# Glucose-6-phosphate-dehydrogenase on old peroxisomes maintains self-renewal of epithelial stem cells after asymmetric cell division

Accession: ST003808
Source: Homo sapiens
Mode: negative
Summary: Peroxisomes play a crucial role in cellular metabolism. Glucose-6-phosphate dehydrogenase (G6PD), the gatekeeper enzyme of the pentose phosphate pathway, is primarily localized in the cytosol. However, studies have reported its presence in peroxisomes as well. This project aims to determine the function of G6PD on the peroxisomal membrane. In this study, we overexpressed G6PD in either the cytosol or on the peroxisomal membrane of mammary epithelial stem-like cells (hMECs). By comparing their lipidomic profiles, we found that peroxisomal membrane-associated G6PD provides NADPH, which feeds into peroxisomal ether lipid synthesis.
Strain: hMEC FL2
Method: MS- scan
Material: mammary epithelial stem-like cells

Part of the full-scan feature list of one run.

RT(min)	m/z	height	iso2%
0.61	455.100	1.6e4	-
0.61	404.100	2.2e3	-
0.70	523.000	1.4e3	-
2.06	404.800	3.8e2	-
2.90	574.300	8.4e3	-
2.90	641.300	1.5e3	-
2.94	573.400	3.0e4	7
2.94	572.300	2.0e3	-
3.04	485.300	2.5e4	5
3.04	553.300	1.5e3	-
3.13	621.300	5.5e2	-
4.58	573.300	1.3e3	-
4.95	408.300	4.9e3	-
6.45	400.800	2.9e2	-
9.72	883.400	1.2e3	-
10.23	774.400	3.0e3	-
14.21	855.700	8.0e2	-
17.06	857.700	2.6e3	-
17.20	859.700	2.5e3	-
17.48	520.800	5.1e2	-
21.64	588.800	4.5e2	-
22.20	656.800	5.3e2	-
22.57	442.800	6.1e2	-
22.57	510.800	5.4e2	-
22.90	401.800	5.4e2	-
23.50	792.800	6.4e2	-
24.25	588.800	1.2e3	-
24.30	578.800	1.0e3	-
25.05	578.800	8.5e2	-
25.38	520.800	1.2e3	-
25.42	588.800	1.3e3	-
25.47	402.000	6.7e2	-
25.52	792.800	8.8e2	-
25.56	656.800	7.4e2	-
25.75	442.800	5.5e2	-
26.54	876.800	8.1e2	-
